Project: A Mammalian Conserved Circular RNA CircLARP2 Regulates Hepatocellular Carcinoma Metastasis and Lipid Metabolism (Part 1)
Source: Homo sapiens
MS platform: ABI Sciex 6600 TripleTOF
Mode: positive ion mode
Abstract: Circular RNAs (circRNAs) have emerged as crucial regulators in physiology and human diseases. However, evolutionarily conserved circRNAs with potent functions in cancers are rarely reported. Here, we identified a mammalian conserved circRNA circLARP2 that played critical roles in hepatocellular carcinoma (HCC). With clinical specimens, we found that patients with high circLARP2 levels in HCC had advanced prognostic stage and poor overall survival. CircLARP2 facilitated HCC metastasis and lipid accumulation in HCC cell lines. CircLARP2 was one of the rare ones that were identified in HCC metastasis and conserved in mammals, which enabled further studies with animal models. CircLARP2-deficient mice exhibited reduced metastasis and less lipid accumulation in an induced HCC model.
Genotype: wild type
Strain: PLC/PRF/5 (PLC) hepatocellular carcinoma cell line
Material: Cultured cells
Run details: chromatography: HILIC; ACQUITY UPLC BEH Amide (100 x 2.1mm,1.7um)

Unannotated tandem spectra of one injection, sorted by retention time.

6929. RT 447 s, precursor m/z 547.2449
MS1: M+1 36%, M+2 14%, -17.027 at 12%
70.060 5
120.086 5
175.113 16
175.120 5
185.048 5
251.088 5
259.127 5
296.950 5
355.110 5
360.045 5
392.020 5
440.223 5
494.181 5
503.212 5
529.234 5
529.280 5
547.249 100

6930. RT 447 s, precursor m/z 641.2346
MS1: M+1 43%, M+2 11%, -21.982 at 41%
70.063 33
184.067 33
204.069 33
204.081 33
362.189 33
397.151 67
401.199 33
480.215 100
508.199 100
508.221 100
512.160 33
526.200 33
547.243 67
571.315 33
593.215 33
623.207 67
623.256 100
639.232 67

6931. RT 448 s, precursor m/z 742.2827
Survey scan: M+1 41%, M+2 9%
70.062 3
155.079 3
498.191 3
498.222 3
623.228 3
641.216 6
641.276 6
742.290 100

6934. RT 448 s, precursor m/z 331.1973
70.060 33
84.079 100
98.979 33
123.053 67
157.099 33
199.105 33

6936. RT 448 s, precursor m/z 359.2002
70.062 67
84.078 33
110.067 33
116.072 33
123.052 33
129.098 33
147.120 33
156.074 33
157.101 33
203.096 33
227.114 33
244.171 100
254.155 33
255.148 33

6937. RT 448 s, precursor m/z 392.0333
124.929 100
129.101 33
136.051 33
149.020 33
198.125 33
221.016 33
228.089 33
277.184 33
280.100 33
290.067 33
290.096 67
374.016 67
374.033 67

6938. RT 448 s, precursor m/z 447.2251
112.052 100
318.185 6
324.060 12
430.207 6
447.224 12

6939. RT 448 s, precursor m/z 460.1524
70.062 25
119.081 50
129.107 50
136.059 25
166.044 25
198.128 25
226.067 25
227.063 25
244.081 50
244.160 75
244.180 50
257.057 50
257.071 100
331.117 50

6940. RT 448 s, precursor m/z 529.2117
180.081 41
180.089 100
206.049 10
206.063 10
272.154 21
431.181 10
529.205 21

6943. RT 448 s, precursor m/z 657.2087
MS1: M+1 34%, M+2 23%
348.086 6
366.112 6
370.191 6
528.159 6
657.209 100

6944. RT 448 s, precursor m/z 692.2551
70.063 4
475.208 4
546.188 4
546.237 4
591.174 4
692.259 100

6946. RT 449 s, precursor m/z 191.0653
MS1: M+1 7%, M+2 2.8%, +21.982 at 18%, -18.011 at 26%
43.017 5
46.031 13
70.026 25
74.022 100
88.043 72
93.004 5
116.040 21
124.947 5
127.049 5
134.046 13
142.960 8
172.972 5

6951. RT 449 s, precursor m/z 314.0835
146.092 100
172.053 100
226.064 100
296.069 100

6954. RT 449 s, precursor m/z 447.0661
70.063 7
97.030 7
112.050 100
172.106 5
226.081 5
324.060 10
430.195 7

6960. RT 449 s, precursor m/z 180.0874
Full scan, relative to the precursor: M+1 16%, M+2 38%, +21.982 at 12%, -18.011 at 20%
69.012 100
69.044 50
81.044 50
94.040 50
107.022 100
108.052 50
110.072 100
122.986 50
135.061 50
135.078 100
137.041 50
138.066 100
149.042 50
151.052 50
152.057 100
163.066 50
164.051 50
180.087 100

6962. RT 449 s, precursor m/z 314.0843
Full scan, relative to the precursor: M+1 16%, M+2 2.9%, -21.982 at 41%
188.063 50
226.071 100
236.056 50
252.075 50
252.091 50
296.071 100

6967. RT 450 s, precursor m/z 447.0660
97.030 5
112.047 100
324.052 8

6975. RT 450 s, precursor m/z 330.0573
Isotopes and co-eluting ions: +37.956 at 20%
97.022 20
97.030 20
110.069 20
112.052 100
134.067 20
135.071 20
151.097 20
156.069 20
197.099 20
198.099 40

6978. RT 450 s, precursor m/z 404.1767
70.061 50
84.047 100
101.067 50
130.040 50
147.075 50
156.065 50
192.083 50
200.927 50
213.087 50
223.158 50
226.081 50
229.015 50
240.098 50
251.159 50
257.111 50
258.108 50
404.177 50

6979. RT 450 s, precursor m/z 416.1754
70.063 100
101.071 33
111.051 33
129.048 33
155.082 33
186.082 67
244.075 33
245.079 33
255.135 33
262.101 33
302.095 33
398.162 33

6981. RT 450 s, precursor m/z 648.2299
70.066 3
112.047 20
113.049 10
113.059 3
324.052 16
324.085 3
325.062 13
325.085 10
368.029 3
382.128 3
431.151 3
502.166 6
648.234 100

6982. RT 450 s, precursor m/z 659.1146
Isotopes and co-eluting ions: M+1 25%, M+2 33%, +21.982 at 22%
368.015 100
368.045 45

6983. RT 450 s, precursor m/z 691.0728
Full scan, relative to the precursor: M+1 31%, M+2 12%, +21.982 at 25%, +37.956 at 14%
256.976 7
324.062 7
346.051 22
350.015 7
368.015 100
368.061 7
447.973 15
465.981 7
680.636 7

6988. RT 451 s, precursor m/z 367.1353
81.038 15
97.026 8
110.069 31
116.021 23
134.023 8
142.046 15
156.079 15
162.016 15
167.989 15
168.003 100
168.011 15
184.061 15
188.057 15
208.067 15
218.051 15
238.062 15
277.055 23
283.109 23

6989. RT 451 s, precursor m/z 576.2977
70.062 20
558.250 20
576.290 100

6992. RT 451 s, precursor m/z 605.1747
96.044 10
120.079 10
126.052 10
138.045 30
144.059 10
144.075 10
168.056 10
186.074 39
204.089 100
206.055 20
216.903 10
224.057 10
314.090 82
330.938 10
362.973 10
442.937 20
442.970 57
587.312 20

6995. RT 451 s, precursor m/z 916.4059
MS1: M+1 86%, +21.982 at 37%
86.099 4
324.042 4
348.083 4
431.207 4
659.257 4
659.279 4
748.321 4
766.345 8
766.376 4
783.376 4
824.878 4
859.371 4
859.437 4
859.878 4
859.915 4
898.320 4
898.395 8
916.402 100

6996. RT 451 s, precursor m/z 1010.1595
446.229 50
564.069 50
602.309 50
795.358 50
823.922 50
843.434 100
843.450 50
843.483 50
844.454 50
859.371 50
859.396 50
859.433 100
859.878 50
859.915 100
865.446 100
866.405 100
866.476 100
1008.496 100

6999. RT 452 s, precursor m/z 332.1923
46.066 5
70.062 9
71.063 5
78.028 5
80.049 5
81.033 5
97.023 18
106.027 9
109.071 5
115.078 5
116.065 5
116.075 9
119.031 5
123.058 71
136.061 100
203.150 9
232.094 9
287.173 9

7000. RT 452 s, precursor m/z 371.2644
73.046 18
97.027 18
101.056 18
110.073 18
111.044 18
119.002 18
120.958 18
129.056 18
136.056 53
158.043 18
197.166 100
202.066 18
225.155 18
251.095 18
266.993 18
371.268 71

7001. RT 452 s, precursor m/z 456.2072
70.061 33
97.024 33
114.069 33
115.086 33
132.075 67
133.073 33
194.028 33
199.109 67
212.038 67
212.048 33
212.093 33
227.095 67
227.107 100
230.109 100
244.079 67
306.112 67
341.144 100
341.168 67

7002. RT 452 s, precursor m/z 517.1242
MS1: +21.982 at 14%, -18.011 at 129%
97.030 100
131.043 16
136.056 16
155.045 16
176.991 16
177.026 16
179.044 16
187.070 32
208.996 16
211.006 16
223.055 16
223.070 16
235.012 16
251.012 16
253.089 16
355.071 79
355.092 48
397.083 32

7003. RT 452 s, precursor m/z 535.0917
70.065 6
112.049 100
126.049 6
212.038 11
212.050 6
324.047 11
324.057 23
332.154 11
428.032 6
517.245 6

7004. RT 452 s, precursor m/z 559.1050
136.064 34
348.070 100

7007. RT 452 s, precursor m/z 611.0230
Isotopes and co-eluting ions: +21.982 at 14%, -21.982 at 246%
84.043 4
104.053 4
142.942 4
281.062 4
350.986 4
351.002 4
356.054 4
368.992 18
369.027 13
373.134 4
426.966 4
448.958 100

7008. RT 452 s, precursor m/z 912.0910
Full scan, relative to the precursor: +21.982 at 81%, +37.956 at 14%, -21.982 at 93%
324.057 16
346.044 81
426.992 33
427.027 16
508.085 33
508.098 16
508.133 16
589.044 33
611.004 16
670.057 16
750.010 33
750.052 100
912.090 33

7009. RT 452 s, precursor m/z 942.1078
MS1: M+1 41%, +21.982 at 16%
97.024 2
136.059 8
307.042 2
330.060 11
403.056 2
421.095 2
501.027 2
556.118 2
613.041 5
613.082 4
613.096 2
636.052 2
693.017 2
789.046 4
807.029 2
807.061 4
924.080 2
942.104 100

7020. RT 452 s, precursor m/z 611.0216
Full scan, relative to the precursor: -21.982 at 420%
70.059 7
204.083 7
222.919 7
286.985 7
318.935 7
350.999 14
355.049 7
356.046 7
356.059 7
369.008 22
401.971 7
448.964 100
534.956 7

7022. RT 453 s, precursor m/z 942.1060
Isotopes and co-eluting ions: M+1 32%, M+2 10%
112.050 2
136.053 4
136.068 7
330.062 11
556.125 2
595.068 3
613.030 2
613.062 7
613.100 3
636.088 2
693.010 3
693.047 3
789.015 5
789.050 7
807.049 2
924.076 2
924.140 2
942.117 100

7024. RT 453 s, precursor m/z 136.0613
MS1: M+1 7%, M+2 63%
65.011 33
77.016 33
91.058 33
92.026 67
94.039 33
119.035 100
119.045 33

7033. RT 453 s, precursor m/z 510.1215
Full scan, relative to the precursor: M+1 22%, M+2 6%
136.064 100
298.099 10
348.073 67

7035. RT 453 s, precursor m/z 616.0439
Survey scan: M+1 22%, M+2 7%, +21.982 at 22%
112.046 4
114.060 4
212.042 100

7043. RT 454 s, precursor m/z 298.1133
55.019 4
74.023 4
84.046 4
85.042 6
92.019 4
112.043 4
113.037 6
122.022 7
130.049 16
131.032 4
131.045 25
136.063 100
144.017 4
177.036 32

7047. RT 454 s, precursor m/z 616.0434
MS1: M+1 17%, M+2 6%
114.063 5
212.046 100

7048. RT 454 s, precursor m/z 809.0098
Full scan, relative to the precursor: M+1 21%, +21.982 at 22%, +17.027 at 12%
97.029 40
274.968 15
292.982 11
307.035 15
405.014 100
484.966 31
501.021 6

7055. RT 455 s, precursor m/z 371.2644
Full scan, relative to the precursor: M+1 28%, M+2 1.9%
73.043 11
84.084 34
97.027 11
116.098 11
123.052 11
129.051 11
136.058 23
144.101 11
183.137 23
183.145 11
197.160 100
225.159 23
243.153 23
243.171 11
255.009 11

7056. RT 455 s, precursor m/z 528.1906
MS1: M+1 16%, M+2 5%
85.022 9
97.023 9
126.050 19
138.058 68
144.063 19
168.067 47
186.074 38
197.160 9
204.095 100
212.038 9
366.131 9
528.197 9

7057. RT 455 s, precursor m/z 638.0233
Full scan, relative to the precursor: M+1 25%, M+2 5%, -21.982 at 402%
200.925 5
216.012 21
234.022 13
249.039 5
296.964 8
314.959 5
329.011 5
329.026 5
383.985 5
426.992 100
506.936 5

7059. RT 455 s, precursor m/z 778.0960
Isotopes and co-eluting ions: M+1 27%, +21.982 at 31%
212.042 100
616.043 8
616.064 11

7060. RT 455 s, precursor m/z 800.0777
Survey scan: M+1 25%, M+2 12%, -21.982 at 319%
132.073 4
154.058 9
154.067 4
212.040 13
212.054 4
216.016 9
313.990 4
378.079 9
396.062 13
396.090 17
427.000 100
506.961 4
540.008 4
558.031 4
589.040 36
620.022 9
620.043 9
638.042 36

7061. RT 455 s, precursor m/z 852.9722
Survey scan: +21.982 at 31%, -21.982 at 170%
156.074 5
426.960 5
426.986 11
427.009 5
448.979 100
527.277 5
528.940 47
754.970 5
755.001 5
844.454 5
852.961 68

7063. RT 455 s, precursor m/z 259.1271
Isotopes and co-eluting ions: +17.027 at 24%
60.085 33
84.083 100
87.103 67
87.107 67
104.107 100
105.112 100
124.994 67
125.005 33
126.003 33
184.070 33
213.124 33

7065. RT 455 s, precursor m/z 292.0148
44.047 100
70.061 100
74.059 100
84.039 100
97.024 100
114.052 100
114.072 100
120.062 100
176.991 100
183.950 100
184.958 100
194.020 100
194.039 100

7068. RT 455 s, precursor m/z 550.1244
72.076 25
177.037 100
204.077 25
211.039 25
231.044 75
243.033 50
271.017 25
306.058 25
421.077 75
421.097 50
457.084 25
475.098 50

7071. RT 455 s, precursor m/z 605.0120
72.073 7
144.064 14
180.089 35
186.080 14
312.905 7
312.923 7
330.918 7
344.975 7
362.984 14
378.937 7
426.971 7
427.009 7
442.961 100
589.268 7

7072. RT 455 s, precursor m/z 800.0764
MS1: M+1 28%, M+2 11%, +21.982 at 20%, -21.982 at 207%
132.073 10
136.040 5
154.055 10
212.032 5
212.044 10
216.008 10
234.022 10
378.052 5
378.071 5
378.087 5
396.065 15
396.093 15
427.006 100
506.989 10
589.043 21
637.971 10
638.024 38
638.074 15

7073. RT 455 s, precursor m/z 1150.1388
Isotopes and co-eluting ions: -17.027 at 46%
404.991 9
405.013 9
729.030 9
809.002 100
809.090 18
971.070 9
971.105 18
971.131 9
1141.040 9
1150.130 9

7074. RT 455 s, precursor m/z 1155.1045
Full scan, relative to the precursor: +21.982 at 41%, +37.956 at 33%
426.989 19
426.995 10
589.036 19
750.987 10
751.064 29
751.091 10
751.114 19
751.137 19
830.976 100
831.069 19
992.995 19
993.035 39
993.128 10
1155.105 29

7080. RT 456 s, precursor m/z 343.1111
72.079 14
90.052 26
97.030 5
114.067 5
132.076 100

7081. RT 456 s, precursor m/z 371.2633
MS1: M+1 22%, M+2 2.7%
71.066 7
72.077 7
73.046 7
84.079 33
101.052 7
119.006 7
129.048 7
129.059 7
132.078 7
136.068 13
144.105 7
161.123 13
183.136 7
183.151 13
197.161 100
211.151 7
225.161 13
243.162 13

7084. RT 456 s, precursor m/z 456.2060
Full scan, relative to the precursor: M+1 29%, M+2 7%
70.065 73
90.048 10
114.064 29
116.065 29
132.073 97
156.076 19
195.077 29
199.103 19
212.046 80
212.097 19
213.075 19
213.099 19
227.092 29
227.101 48
230.116 29
341.147 100
342.113 19
456.211 19

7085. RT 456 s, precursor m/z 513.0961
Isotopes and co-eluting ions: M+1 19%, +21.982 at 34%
90.051 9
114.069 9
195.020 6
204.089 6
212.044 100

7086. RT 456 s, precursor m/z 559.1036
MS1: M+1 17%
136.063 45
180.083 14
348.073 100

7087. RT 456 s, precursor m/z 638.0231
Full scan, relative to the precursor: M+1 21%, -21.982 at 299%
212.042 5
216.010 13
234.020 7
426.992 100

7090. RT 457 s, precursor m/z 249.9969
58.993 14
84.043 29
86.989 29
97.031 43
100.025 43
100.039 29
101.022 29
105.001 29
112.022 57
116.015 29
128.041 29
136.063 29
140.010 43
140.022 57
158.025 29
158.040 29
186.018 100
204.051 29

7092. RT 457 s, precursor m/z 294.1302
46.066 10
69.036 10
69.073 10
87.036 10
90.052 40
98.029 10
100.018 10
114.061 10
116.010 10
116.108 10
127.035 10
132.083 100
146.023 20
162.021 20
203.044 62
230.131 20
230.144 30
276.163 20

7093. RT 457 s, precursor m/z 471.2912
72.079 100
132.084 17
164.018 17
177.024 17
181.095 17
209.094 17
216.018 17
231.038 17
233.056 17
237.018 34
342.058 17
396.065 17
396.096 17

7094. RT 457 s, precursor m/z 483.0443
90.056 50
114.066 100
133.062 25
136.053 50
177.022 25
212.042 75
253.991 75
254.009 25
272.008 75
272.022 100
290.019 25
333.967 50
351.956 25

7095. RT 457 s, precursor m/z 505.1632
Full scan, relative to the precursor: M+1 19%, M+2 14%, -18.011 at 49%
70.063 6
90.051 6
132.078 100
186.076 6
212.042 13
293.981 6

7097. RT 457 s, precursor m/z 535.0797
112.053 14
136.046 14
138.052 14
212.055 28
216.016 42
226.058 69
234.033 28
306.051 14
324.022 28
324.045 100
437.127 14
437.148 28
437.177 28

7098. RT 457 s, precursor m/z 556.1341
88.084 50
130.048 50
184.057 50
211.014 50
219.098 50
227.109 100
235.021 50
247.094 50
271.075 50
271.091 100
344.177 50
355.084 100
360.077 50
378.093 100
388.063 50
406.064 50
406.092 100

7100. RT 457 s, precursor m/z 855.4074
212.042 25
448.979 25
572.212 25
643.210 25
643.257 75
643.282 50
643.299 25
756.292 50
756.350 100
756.373 25

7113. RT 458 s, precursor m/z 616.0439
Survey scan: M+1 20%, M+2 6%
114.064 4
212.044 100

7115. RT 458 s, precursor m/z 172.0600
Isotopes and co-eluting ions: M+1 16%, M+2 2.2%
98.079 100
126.085 100
